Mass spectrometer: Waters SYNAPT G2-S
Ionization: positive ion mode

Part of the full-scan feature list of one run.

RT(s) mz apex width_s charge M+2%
1455 242.987 3.1e2 6 - -
1455 373.185 2.3e2 13 - -
1455 531.533 1.8e2 9 - -
1455 429.236 1.8e2 10 - -
1456 209.171 2.5e2 12 - -
1456 282.048 2.0e2 21 - -
1457 542.562 3.6e2 40 - -
1457 429.086 2.6e2 21 - -
1457 214.252 2.1e2 69 - -
1457 241.984 2.0e2 9 - -
1457 305.157 1.8e2 10 - -
1458 269.020 1.9e2 12 - -
1459 522.592 3.7e2 17 - -
1459 539.158 1.9e2 26 - -
1460 727.225 2.4e2 7 - -
1461 374.374 2.0e2 26 - -
1462 145.027 2.8e2 10 - -
1462 837.241 2.3e2 6 - -
1462 344.981 2.1e2 17 - -
1462 453.208 2.1e2 12 - -
1462 489.050 2.1e2 16 - -
1463 708.133 2.8e2 10 - -
1463 346.344 2.1e2 8 - -
1464 143.019 2.0e2 22 - -
1464 333.040 1.8e2 7 - -
1465 241.988 3.5e2 30 - -
1465 415.038 3.2e2 9 - -
1465 663.450 2.4e2 11 - -
1466 310.198 1.9e2 10 - -
1466 361.134 1.8e2 17 - -
1467 522.596 3.5e2 8 - -
1467 357.066 2.7e2 45 - -
1469 802.235 5.1e2 7 - -
1469 368.423 3.0e2 11 - -
1469 782.135 2.5e2 17 - -
1469 342.016 2.4e2 16 - -
1469 552.631 2.2e2 37 - -
1469 332.967 1.7e2 8 - -
1470 376.360 2.4e2 14 - -
1470 326.965 1.9e2 16 - -
1471 631.115 2.1e2 9 - -
1471 637.463 1.8e2 14 - -
1472 332.943 2.2e2 11 - -
1473 332.354 3.3e2 10 - -
1474 278.955 2.6e2 5 - -
1474 531.531 1.9e2 22 - -
1474 725.221 1.7e2 4 - -
1475 726.219 1.8e2 14 - -
1476 225.011 4.1e2 10 - -
1476 416.034 1.8e2 28 - -
1476 615.451 1.8e2 21 2 -
1477 725.230 3.8e2 10 - -
1478 345.150 1.9e2 19 - -
1478 387.136 1.8e2 7 - -
1479 782.152 4.6e2 6 - -
1479 837.232 3.2e2 20 - -
1479 332.908 2.3e2 8 - -
1479 618.347 1.7e2 18 - -
1480 155.974 2.0e2 47 - -
1480 523.598 1.9e2 26 - -
1480 632.103 1.9e2 10 - -
1480 804.234 1.8e2 20 - -
1481 346.345 3.6e2 15 - -
1481 145.028 1.8e2 23 - -
1481 333.041 1.7e2 6 - -
1482 785.221 3.2e2 6 - -
1482 187.125 2.2e2 17 - -
1483 423.203 3.3e2 11 - -
1483 226.009 2.2e2 17 - -
1483 503.330 1.7e2 12 - -
1486 570.598 3.8e2 6 - -
1486 209.154 2.6e2 13 - -
1486 365.157 2.1e2 10 - -
1487 522.599 2.5e2 8 - -
1487 689.199 2.2e2 17 - -
1489 528.505 2.0e2 16 - -
1491 242.282 2.1e2 6 - -
1493 725.223 3.0e2 14 - -
1494 708.134 2.8e2 7 - -
